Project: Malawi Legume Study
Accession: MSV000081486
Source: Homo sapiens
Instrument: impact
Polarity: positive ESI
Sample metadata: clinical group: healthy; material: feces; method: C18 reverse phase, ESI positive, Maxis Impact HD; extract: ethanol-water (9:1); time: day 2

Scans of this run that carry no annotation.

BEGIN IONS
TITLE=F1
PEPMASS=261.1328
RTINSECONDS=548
90.979 9
91.978 5
147.080 4
149.050 5
158.965 12
172.083 4
175.885 5
178.097 7
189.094 6
190.098 3
203.085 5
207.104 4
245.092 6
261.131 100
END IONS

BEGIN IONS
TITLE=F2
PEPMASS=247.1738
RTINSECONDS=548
80.946 6
85.077 5
124.040 6
124.087 100
125.090 3
133.074 3
148.084 11
165.119 6
177.108 4
188.069 5
189.103 4
190.150 4
191.002 3
206.132 11
END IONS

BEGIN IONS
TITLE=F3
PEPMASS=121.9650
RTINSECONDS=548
120.943 23
121.080 10
121.967 100
122.072 77
122.097 86
END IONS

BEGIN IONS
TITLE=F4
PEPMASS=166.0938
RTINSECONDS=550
107.061 7
120.082 4
124.060 3
124.087 100
125.079 15
148.088 8
END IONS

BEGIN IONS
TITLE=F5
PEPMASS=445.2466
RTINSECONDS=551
137.058 7
163.000 8
202.032 9
208.886 7
226.954 15
243.944 11
270.315 7
301.139 9
333.106 7
341.195 14
399.239 10
443.232 8
443.331 96
445.241 100
END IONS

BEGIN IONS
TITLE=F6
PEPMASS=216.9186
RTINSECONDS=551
80.947 100
90.976 11
135.090 11
137.106 10
139.056 17
147.071 13
148.005 12
148.926 9
149.105 15
150.145 18
170.008 13
184.080 9
188.101 18
190.136 12
END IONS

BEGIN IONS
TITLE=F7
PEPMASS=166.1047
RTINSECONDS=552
124.087 100
125.070 8
125.087 7
148.084 7
149.075 5
END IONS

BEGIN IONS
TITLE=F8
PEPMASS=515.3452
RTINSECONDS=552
131.044 38
174.130 36
184.886 100
208.902 36
226.954 55
229.111 41
263.957 49
268.813 47
302.952 51
331.948 64
365.067 49
399.927 47
512.213 39
513.343 64
END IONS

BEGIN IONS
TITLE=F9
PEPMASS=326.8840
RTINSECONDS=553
87.973 9
90.976 100
105.007 12
107.965 9
123.045 11
123.119 8
158.965 70
177.040 12
183.062 9
190.903 12
197.075 8
246.134 12
325.158 11
325.212 11
END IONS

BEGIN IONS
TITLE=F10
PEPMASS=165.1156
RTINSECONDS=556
83.059 9
107.061 6
109.073 5
123.993 4
124.086 100
125.082 9
137.072 8
148.086 3
149.076 3
165.112 34
END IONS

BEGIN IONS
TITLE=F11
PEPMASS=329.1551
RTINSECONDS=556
90.978 41
91.980 9
100.054 9
106.963 9
149.060 19
158.968 33
165.119 8
165.166 9
188.959 10
207.125 18
215.069 10
252.000 10
262.968 8
329.157 100
END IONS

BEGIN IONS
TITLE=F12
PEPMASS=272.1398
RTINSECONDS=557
85.101 12
87.977 13
142.991 9
147.001 9
148.082 33
149.070 11
184.888 21
190.115 10
199.991 19
226.127 13
230.140 100
231.142 34
270.233 17
270.278 55
END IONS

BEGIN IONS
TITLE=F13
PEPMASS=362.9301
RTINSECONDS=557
90.951 6
90.975 31
100.108 8
139.039 12
158.919 7
158.964 75
198.133 7
226.952 100
268.191 8
294.940 7
322.960 8
361.120 15
361.143 13
361.278 7
END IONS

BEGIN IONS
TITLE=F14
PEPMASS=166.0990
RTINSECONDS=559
84.045 3
107.058 5
109.025 2
120.085 4
124.086 70
125.076 8
148.090 6
166.098 100
END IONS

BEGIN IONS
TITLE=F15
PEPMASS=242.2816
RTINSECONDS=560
85.101 79
106.949 57
130.964 82
135.115 100
171.084 89
173.986 57
175.033 89
175.109 89
184.881 93
195.965 86
215.158 93
END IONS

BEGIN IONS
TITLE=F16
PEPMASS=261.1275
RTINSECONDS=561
90.975 13
91.981 8
123.941 8
126.026 16
145.097 6
148.014 6
160.081 8
164.107 6
174.129 7
191.128 5
203.130 6
230.108 7
231.147 6
261.130 100
END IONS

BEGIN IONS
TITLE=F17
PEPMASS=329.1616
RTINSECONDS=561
90.974 31
91.975 7
137.059 11
158.966 25
190.048 8
195.969 8
202.979 6
207.122 17
233.025 7
283.160 7
285.233 8
327.186 6
327.389 7
329.157 100
END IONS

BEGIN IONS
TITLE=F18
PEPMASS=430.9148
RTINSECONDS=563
79.930 6
90.977 7
147.015 6
158.963 33
170.030 9
184.890 10
226.950 100
361.085 6
369.173 6
412.300 7
428.306 18
428.352 7
429.286 31
429.325 14
END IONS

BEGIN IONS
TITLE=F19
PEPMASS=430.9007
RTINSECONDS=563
80.950 5
90.973 6
140.070 5
158.964 19
160.965 4
216.924 10
226.952 100
255.063 5
256.062 7
364.259 5
411.245 5
428.308 14
429.285 37
429.314 21
END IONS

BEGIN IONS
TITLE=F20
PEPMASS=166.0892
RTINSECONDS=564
82.066 3
108.042 3
124.088 100
125.071 16
126.082 5
148.088 12
149.076 4
149.112 3
END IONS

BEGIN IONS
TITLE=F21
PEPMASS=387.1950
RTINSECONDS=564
80.948 30
87.974 7
90.976 11
160.948 9
184.977 8
195.970 9
260.127 10
270.973 7
319.222 8
341.189 9
341.201 11
385.248 27
385.282 13
387.197 100
END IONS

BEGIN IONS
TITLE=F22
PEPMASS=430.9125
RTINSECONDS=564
90.976 28
158.968 17
172.985 8
184.889 10
223.090 8
226.950 100
243.056 10
304.987 11
362.935 14
384.892 8
410.113 8
428.322 26
429.282 81
429.324 26
END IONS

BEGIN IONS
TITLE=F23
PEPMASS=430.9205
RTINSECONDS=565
111.081 5
133.103 5
158.966 13
226.951 100
227.961 9
245.070 5
294.946 9
295.901 8
330.111 5
391.147 5
428.311 20
429.209 5
429.281 37
429.327 11
END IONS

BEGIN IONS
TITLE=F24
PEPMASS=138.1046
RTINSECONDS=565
82.063 3
96.080 4
98.069 6
124.074 8
138.101 100
END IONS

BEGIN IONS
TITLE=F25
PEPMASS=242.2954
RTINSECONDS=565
85.101 82
90.976 46
107.966 100
108.986 23
155.079 56
175.034 35
176.067 38
184.891 42
195.981 35
213.125 23
226.119 24
END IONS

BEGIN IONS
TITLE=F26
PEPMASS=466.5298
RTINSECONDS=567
89.058 4
90.976 6
91.982 5
153.131 4
156.085 6
161.087 4
226.951 4
233.025 7
267.136 4
298.970 5
353.056 6
421.343 4
464.289 4
466.535 100
END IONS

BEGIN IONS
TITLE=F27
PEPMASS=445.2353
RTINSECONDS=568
87.045 8
95.081 9
169.042 6
170.011 7
226.950 16
313.174 6
376.986 7
399.928 8
400.240 6
443.178 7
443.237 12
443.301 23
443.339 40
445.240 100
END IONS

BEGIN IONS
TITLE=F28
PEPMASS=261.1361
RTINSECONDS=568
90.977 26
126.032 7
133.058 5
152.983 7
158.963 5
173.111 10
185.892 5
192.891 5
202.133 5
218.139 6
243.093 6
245.149 6
261.133 100
END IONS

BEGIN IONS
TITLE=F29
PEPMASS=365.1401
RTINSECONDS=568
82.943 14
87.976 8
90.975 100
92.981 9
158.964 42
165.051 9
165.092 8
172.002 11
184.891 17
226.954 65
231.737 13
363.173 12
363.221 11
365.138 84
END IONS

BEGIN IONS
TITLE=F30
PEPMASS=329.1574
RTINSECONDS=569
87.975 7
90.975 42
92.978 6
123.122 6
158.968 10
159.116 6
197.076 12
207.122 8
244.132 7
255.126 8
289.118 7
300.779 8
327.180 9
329.156 100
END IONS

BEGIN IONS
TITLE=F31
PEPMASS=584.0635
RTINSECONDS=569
90.975 46
126.064 30
157.117 35
158.967 36
195.970 52
226.949 31
263.957 68
399.941 32
445.066 32
543.030 32
581.325 40
582.324 31
582.374 100
584.071 79
END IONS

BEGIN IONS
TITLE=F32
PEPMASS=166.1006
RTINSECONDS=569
83.058 4
84.044 2
90.913 3
107.063 3
124.086 66
125.081 5
148.089 11
149.085 4
166.098 100
END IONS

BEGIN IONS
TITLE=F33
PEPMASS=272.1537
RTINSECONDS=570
137.005 7
148.085 24
170.071 9
174.098 9
189.097 9
204.062 7
213.985 9
230.140 82
231.070 9
231.124 35
254.841 9
268.714 9
270.283 29
272.150 100
END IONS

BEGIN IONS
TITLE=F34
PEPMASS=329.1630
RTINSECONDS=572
90.976 87
95.045 25
97.065 35
158.959 54
190.022 38
197.081 53
207.127 100
225.113 33
235.155 27
255.124 43
269.164 25
272.194 23
311.178 46
327.204 25
END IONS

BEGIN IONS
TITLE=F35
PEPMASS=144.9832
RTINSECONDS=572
121.965 100
123.967 5
131.961 10
144.982 15
END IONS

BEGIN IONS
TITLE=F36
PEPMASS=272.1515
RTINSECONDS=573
116.106 7
148.083 6
149.068 8
168.042 8
190.102 6
215.094 6
221.125 9
228.999 7
230.142 100
231.126 21
243.958 9
270.280 14
270.329 8
272.150 67
END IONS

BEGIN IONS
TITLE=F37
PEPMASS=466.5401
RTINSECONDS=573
134.092 5
195.972 5
226.917 6
231.119 5
233.023 9
239.084 5
239.156 5
321.243 6
354.024 5
421.354 5
451.362 5
463.120 5
464.272 8
466.537 100
END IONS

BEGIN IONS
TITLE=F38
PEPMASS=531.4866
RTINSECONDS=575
90.978 21
148.010 8
158.962 17
195.962 8
226.952 65
263.958 13
297.994 6
326.895 7
362.923 15
386.965 8
414.978 7
438.097 7
461.178 7
531.486 100
END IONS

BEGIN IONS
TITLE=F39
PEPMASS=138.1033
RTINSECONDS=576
121.045 5
138.103 100
END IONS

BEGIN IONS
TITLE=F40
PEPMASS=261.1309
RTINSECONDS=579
90.977 29
107.950 6
126.027 17
143.086 5
144.032 4
158.963 5
161.102 10
175.084 6
191.125 8
191.908 5
192.016 5
219.138 5
261.131 100
END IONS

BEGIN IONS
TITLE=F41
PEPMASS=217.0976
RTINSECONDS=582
80.948 100
82.944 71
90.958 34
90.976 63
110.085 34
148.962 48
150.080 27
158.061 22
159.092 35
175.108 35
176.086 23
190.129 23
192.008 20
END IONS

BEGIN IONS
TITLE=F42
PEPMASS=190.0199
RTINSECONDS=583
87.019 8
87.978 52
104.007 100
104.996 9
107.061 9
108.077 7
122.019 10
125.077 10
130.032 11
147.015 10
148.089 19
160.112 10
172.088 6
174.093 6
END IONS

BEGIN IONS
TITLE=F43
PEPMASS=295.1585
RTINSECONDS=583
80.948 5
90.976 100
158.966 48
176.121 6
177.092 5
184.108 6
217.110 5
222.922 5
226.952 43
227.961 7
257.150 6
265.156 7
293.136 5
295.156 5
END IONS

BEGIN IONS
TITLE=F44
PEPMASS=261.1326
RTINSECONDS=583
90.975 26
111.107 5
116.972 6
126.027 15
152.087 5
162.066 7
191.026 5
212.882 5
259.185 6
261.133 100
END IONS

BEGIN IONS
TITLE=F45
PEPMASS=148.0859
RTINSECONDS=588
80.948 7
93.048 5
107.059 3
108.052 4
121.070 3
123.965 100
124.076 3
130.011 3
132.112 3
133.957 12
148.083 23
END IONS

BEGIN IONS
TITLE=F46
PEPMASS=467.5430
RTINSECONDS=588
90.975 15
147.019 17
190.016 11
233.026 11
233.946 8
239.147 20
263.957 8
331.075 10
409.208 10
461.905 9
465.236 12
465.283 11
465.519 8
467.540 100
END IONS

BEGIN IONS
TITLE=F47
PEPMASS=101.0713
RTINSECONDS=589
83.084 6
101.070 100
END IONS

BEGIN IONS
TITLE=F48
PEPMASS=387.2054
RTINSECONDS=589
87.980 46
90.046 29
90.976 50
152.008 45
161.018 28
162.997 32
169.032 89
190.020 44
216.924 35
222.080 33
341.194 49
385.181 53
385.255 100
385.285 85
END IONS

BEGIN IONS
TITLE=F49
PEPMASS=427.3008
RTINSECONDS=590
90.975 30
158.961 15
181.083 12
182.086 9
191.018 12
221.044 9
226.956 36
253.140 9
359.225 15
383.089 11
424.451 11
425.180 16
425.217 31
427.304 100
END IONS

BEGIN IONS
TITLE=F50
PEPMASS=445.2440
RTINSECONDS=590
89.062 7
148.090 6
158.991 7
195.963 8
213.982 13
242.017 6
285.130 6
310.142 7
315.203 6
331.950 14
399.236 7
410.121 6
443.337 63
445.242 100
END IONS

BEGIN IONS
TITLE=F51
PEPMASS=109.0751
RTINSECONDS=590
108.080 28
108.950 5
109.076 100
END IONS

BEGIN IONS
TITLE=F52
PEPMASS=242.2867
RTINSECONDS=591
80.945 6
86.976 12
90.976 18
107.969 18
157.988 8
158.969 7
161.108 6
162.103 5
173.987 11
201.114 5
213.974 8
214.132 7
239.157 5
242.288 100
END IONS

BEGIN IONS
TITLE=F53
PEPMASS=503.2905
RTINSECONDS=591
226.955 10
252.866 12
263.969 10
279.135 8
291.164 8
315.151 9
321.919 11
368.991 10
399.236 11
434.930 8
501.283 12
501.332 12
501.375 19
503.284 100
END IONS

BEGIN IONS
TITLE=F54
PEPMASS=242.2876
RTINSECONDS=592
90.974 21
106.951 6
107.967 8
152.967 6
173.985 10
181.115 8
184.981 6
186.126 7
195.977 5
201.126 6
213.984 9
217.103 7
225.121 10
242.285 100
END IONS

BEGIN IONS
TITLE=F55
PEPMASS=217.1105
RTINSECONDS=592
80.946 28
82.943 3
87.976 3
90.973 3
107.058 2
135.092 3
148.006 3
160.110 3
173.110 2
173.983 3
174.128 3
189.117 2
201.102 4
217.107 100
END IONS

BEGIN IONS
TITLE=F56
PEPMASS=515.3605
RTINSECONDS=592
106.951 6
148.014 7
158.023 6
195.970 19
226.947 6
259.007 7
263.953 6
276.944 11
310.958 7
347.038 6
513.247 9
513.346 11
513.383 6
515.357 100
END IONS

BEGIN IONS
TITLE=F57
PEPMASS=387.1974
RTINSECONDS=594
80.948 7
152.007 10
163.004 8
169.033 13
195.969 9
218.918 7
241.979 7
253.103 7
259.017 10
341.194 25
385.173 8
385.212 11
385.260 34
387.203 100
END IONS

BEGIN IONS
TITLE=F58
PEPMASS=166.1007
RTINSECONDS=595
83.060 5
107.057 8
124.087 94
125.080 6
148.086 5
151.013 3
166.098 100
END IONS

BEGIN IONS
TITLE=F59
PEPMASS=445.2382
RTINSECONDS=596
158.968 6
190.024 6
195.971 6
226.951 6
235.134 6
263.964 8
276.030 5
295.053 5
331.946 13
361.171 5
415.405 5
443.227 9
443.326 33
445.239 100
END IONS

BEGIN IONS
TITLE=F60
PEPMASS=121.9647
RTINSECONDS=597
81.059 16
120.087 18
121.967 100
END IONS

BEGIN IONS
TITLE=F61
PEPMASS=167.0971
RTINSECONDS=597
83.062 7
84.043 3
85.040 3
124.087 100
125.082 10
148.088 4
151.008 5
167.099 27
END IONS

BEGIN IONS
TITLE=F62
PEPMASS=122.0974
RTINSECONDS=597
107.057 8
122.097 100
END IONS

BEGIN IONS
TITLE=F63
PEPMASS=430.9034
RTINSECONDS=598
90.976 39
128.956 6
158.962 26
184.890 9
226.952 100
228.960 9
311.294 9
322.936 6
363.145 8
428.265 6
428.312 24
429.033 8
429.210 9
429.276 58
END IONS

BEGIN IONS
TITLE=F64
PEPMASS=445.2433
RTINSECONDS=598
90.978 31
148.012 39
158.966 59
172.990 27
226.954 33
242.920 33
263.953 36
331.947 65
399.242 57
399.948 30
400.230 45
443.225 75
443.295 74
443.327 100
END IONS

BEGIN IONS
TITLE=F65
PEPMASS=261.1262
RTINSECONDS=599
88.079 32
90.976 41
126.024 100
135.081 31
150.106 28
173.985 19
192.025 23
242.141 18
243.133 24
259.284 17
END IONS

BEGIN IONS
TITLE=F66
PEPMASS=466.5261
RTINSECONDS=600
158.965 100
195.969 57
213.163 46
233.025 67
239.154 52
255.927 45
301.003 45
330.965 42
333.171 43
336.754 43
351.189 69
421.292 43
427.323 45
453.346 64
END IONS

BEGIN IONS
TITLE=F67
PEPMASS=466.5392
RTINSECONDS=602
87.978 5
89.040 5
158.962 5
189.059 5
200.116 6
215.049 7
221.112 6
226.958 5
255.062 6
283.256 5
329.206 5
376.969 6
400.033 5
466.538 100
END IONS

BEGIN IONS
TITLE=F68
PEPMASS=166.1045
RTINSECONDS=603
83.059 7
84.045 5
124.087 100
125.073 8
125.086 8
126.078 7
148.087 14
END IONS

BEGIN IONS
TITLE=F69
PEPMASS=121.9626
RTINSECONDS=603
80.046 8
92.975 14
121.966 100
END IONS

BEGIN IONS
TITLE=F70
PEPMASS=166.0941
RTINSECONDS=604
84.042 5
123.092 5
124.087 100
125.079 6
148.088 8
END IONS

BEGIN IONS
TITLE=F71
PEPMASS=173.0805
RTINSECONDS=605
87.971 6
114.109 7
133.916 9
155.058 5
173.079 100
END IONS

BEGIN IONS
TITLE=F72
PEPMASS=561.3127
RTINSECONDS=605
90.977 13
169.037 8
226.956 15
235.960 9
261.149 8
282.277 8
346.970 11
414.419 8
425.213 7
457.277 12
515.311 11
516.339 8
559.381 100
559.517 73
END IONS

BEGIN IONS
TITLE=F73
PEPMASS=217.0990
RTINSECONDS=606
80.946 100
90.976 39
104.009 12
109.080 12
133.822 14
187.111 11
END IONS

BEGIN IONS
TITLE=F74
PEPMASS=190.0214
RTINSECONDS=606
87.977 50
88.088 10
104.006 100
105.004 21
109.078 7
122.016 10
134.099 5
147.009 8
147.046 9
148.081 6
172.086 6
174.082 5
END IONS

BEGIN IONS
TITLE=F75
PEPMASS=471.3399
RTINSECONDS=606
87.976 93
158.966 98
168.039 83
191.014 90
201.176 100
233.023 93
239.094 71
267.127 71
302.757 68
338.009 98
345.002 68
423.115 63
468.546 66
469.339 63
END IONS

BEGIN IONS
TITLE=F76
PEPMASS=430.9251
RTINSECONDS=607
90.977 18
148.010 6
158.965 37
203.069 7
226.953 100
227.957 13
228.951 7
238.112 6
315.958 6
362.931 6
428.303 6
429.205 10
429.247 12
429.284 50
END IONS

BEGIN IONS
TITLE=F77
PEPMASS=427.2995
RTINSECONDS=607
87.976 9
90.971 13
95.043 9
158.967 38
217.117 9
226.950 60
237.109 8
271.036 8
337.207 11
357.062 8
365.196 9
425.175 10
425.216 30
427.303 100
END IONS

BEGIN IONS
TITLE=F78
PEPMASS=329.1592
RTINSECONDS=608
90.976 36
105.002 10
137.055 7
152.970 8
158.968 12
175.953 8
182.046 8
226.218 8
255.118 11
271.146 9
271.185 7
292.027 6
327.179 21
329.158 100
END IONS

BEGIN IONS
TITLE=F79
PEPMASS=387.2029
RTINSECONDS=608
82.944 11
104.996 10
168.039 7
183.055 7
184.888 21
190.019 7
191.013 8
195.986 7
341.202 10
342.199 10
385.205 10
385.256 61
385.306 10
387.198 100
END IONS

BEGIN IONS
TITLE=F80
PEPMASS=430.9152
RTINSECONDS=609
90.975 49
147.015 18
148.083 8
158.964 24
218.914 8
226.951 100
228.960 11
294.939 8
295.119 11
298.968 7
299.121 8
428.244 8
428.298 23
429.284 46
END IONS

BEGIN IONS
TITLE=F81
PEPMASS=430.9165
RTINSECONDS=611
90.974 8
158.964 41
175.069 6
226.007 6
226.953 100
269.137 5
292.982 6
296.982 6
299.994 6
317.897 6
428.198 6
428.297 19
429.287 20
429.329 9
END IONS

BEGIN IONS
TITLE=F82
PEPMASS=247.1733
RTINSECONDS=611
107.061 8
124.087 100
145.937 8
148.093 5
161.961 10
181.927 6
189.098 7
189.116 6
202.029 10
230.148 8
END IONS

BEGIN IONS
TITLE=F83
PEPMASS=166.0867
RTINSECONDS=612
81.041 3
83.059 3
84.043 5
124.087 100
125.087 6
148.089 7
END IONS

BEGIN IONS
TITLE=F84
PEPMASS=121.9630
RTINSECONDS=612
75.952 8
100.126 6
121.965 100
END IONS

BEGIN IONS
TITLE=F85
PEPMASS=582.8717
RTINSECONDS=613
158.970 20
175.009 26
195.975 38
202.994 16
207.876 18
226.953 37
235.958 24
263.960 100
331.946 26
368.958 16
467.934 22
580.884 18
581.275 46
582.866 26
END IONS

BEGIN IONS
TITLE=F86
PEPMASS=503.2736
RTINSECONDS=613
147.013 31
168.993 41
184.892 44
191.028 28
266.922 30
270.987 31
282.975 37
293.128 28
364.905 28
369.992 32
457.275 62
457.328 39
501.261 43
501.341 100
END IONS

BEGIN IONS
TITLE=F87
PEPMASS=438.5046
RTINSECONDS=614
87.045 8
177.120 13
203.141 10
216.923 13
224.989 12
226.950 10
233.037 13
233.106 9
234.023 19
258.005 13
258.958 10
301.016 12
373.231 9
438.503 100
END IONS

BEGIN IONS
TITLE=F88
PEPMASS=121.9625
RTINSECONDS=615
82.064 3
95.086 6
105.072 6
121.966 100
END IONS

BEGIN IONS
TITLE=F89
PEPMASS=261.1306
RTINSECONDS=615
90.977 8
119.059 7
126.025 42
148.016 7
158.964 10
161.087 7
174.104 9
189.096 8
193.993 5
201.129 5
205.136 8
219.114 6
233.137 5
261.130 100
END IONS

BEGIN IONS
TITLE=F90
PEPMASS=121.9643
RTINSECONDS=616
82.062 25
98.952 16
121.965 100
END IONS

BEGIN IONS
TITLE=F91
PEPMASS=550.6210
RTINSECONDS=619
87.043 11
87.976 5
113.058 5
140.044 4
175.084 5
213.015 4
226.953 7
240.961 4
243.951 4
276.940 4
298.344 13
363.176 5
530.345 6
550.629 100
END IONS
